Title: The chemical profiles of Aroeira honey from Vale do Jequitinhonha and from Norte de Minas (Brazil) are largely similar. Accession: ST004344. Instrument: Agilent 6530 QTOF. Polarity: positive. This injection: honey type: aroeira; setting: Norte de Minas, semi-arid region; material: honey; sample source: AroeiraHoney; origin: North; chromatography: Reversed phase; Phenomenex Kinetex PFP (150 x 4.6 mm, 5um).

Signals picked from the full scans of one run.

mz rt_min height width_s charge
241.944 3.57 1.9e3 4 -
219.050 3.57 1.2e3 7 -
316.994 3.58 1.3e3 26 -
180.977 3.58 1.0e3 16 -
174.991 3.59 2.0e3 23 -
219.048 3.59 1.6e3 23 -
441.802 3.60 1.1e3 15 -
254.997 3.62 1.1e3 9 -
294.104 3.62 9.6e2 11 -
167.034 3.63 1.8e3 33 -
371.319 3.63 9.6e2 4 -
122.097 3.64 2.8e3 3 -
122.967 3.64 1.8e3 8 -
109.944 3.64 1.7e3 3 -
134.893 3.64 1.5e3 26 -
414.271 3.65 2.4e3 68 -
149.061 3.65 1.6e3 8 -
104.009 3.65 1.1e3 46 -
243.941 3.65 9.6e2 8 -
140.958 3.65 1.9e3 35 -
129.054 3.65 9.9e2 16 -
255.267 3.66 1.0e3 4 -
126.969 3.68 9.6e2 17 -
279.160 3.69 1.8e3 23 -
134.061 3.69 1.3e3 9 -
179.069 3.69 1.0e3 5 -
141.961 3.69 1.0e3 7 -
238.074 3.70 1.4e3 9 -
216.124 3.70 1.1e3 17 -
129.103 3.70 1.0e3 16 -
314.085 3.70 2.9e3 10 -
216.122 3.70 1.5e3 5 -
392.289 3.70 1.3e3 12 -
134.942 3.70 1.1e3 15 -
256.084 3.70 1.1e3 9 -
133.055 3.70 1.0e3 4 -
244.942 3.71 1.8e3 51 -
126.949 3.71 1.3e3 18 -
273.186 3.71 1.2e3 19 -
122.970 3.71 1.2e3 5 -
130.050 3.73 2.0e3 11 -
270.967 3.73 9.8e2 4 -
137.047 3.74 2.9e3 8 -
140.957 3.74 1.7e3 39 -
166.961 3.74 1.7e3 12 -
204.057 3.75 1.0e3 13 -
382.151 3.75 1.0e3 8 -
329.173 3.76 1.3e3 27 -
353.303 3.77 1.3e3 18 -
152.982 3.78 1.7e3 9 -
122.966 3.78 1.6e3 7 -
329.085 3.79 1.2e3 18 -
180.976 3.81 1.1e3 10 -
122.097 3.82 3.1e3 3 -
116.071 3.82 2.2e3 10 -
250.088 3.82 1.1e3 11 -
125.928 3.82 9.8e2 6 -
109.945 3.83 1.9e3 3 -
207.034 3.83 1.1e3 10 -
120.908 3.83 1.0e3 13 -
149.063 3.85 1.4e3 5 -
144.102 3.86 1.1e3 15 -
133.927 3.87 1.7e3 20 -
219.145 3.88 1.2e3 11 -
141.958 3.89 1.3e3 11 -
216.977 3.89 1.1e3 5 -
241.945 3.91 2.6e3 24 -
106.992 3.91 9.9e2 4 -
122.097 3.93 3.2e3 3 -
109.944 3.93 2.5e3 3 -
122.055 3.93 1.2e3 25 -
234.149 3.94 1.2e3 9 -
102.944 3.94 1.0e3 5 -
171.000 3.94 9.9e2 6 -
353.303 3.95 1.4e3 15 -
276.116 3.95 1.1e3 12 -
273.185 3.96 1.2e3 6 -
159.067 3.97 1.0e3 6 -
159.024 3.97 9.6e2 7 -
137.047 3.97 3.1e3 7 -
179.069 3.97 1.2e3 8 -
110.071 3.98 1.8e3 13 -
144.981 3.98 1.1e3 13 -
126.967 3.99 1.0e3 4 -
303.068 4.00 9.8e2 16 -
381.143 4.01 2.9e3 7 -
112.956 4.02 1.6e3 13 -
140.986 4.03 1.2e3 16 -
441.801 4.03 1.3e3 3 -
114.949 4.04 1.2e3 7 -
158.999 4.05 1.0e3 12 -
241.945 4.06 2.2e3 19 -
219.049 4.07 1.6e3 7 -
407.116 4.07 1.4e3 3 -
136.062 4.08 9.9e2 9 -
174.992 4.08 1.3e3 27 -
125.025 4.08 1.0e3 23 -
279.160 4.09 2.0e3 49 1
122.970 4.10 1.7e3 4 -
114.951 4.11 1.1e3 3 -
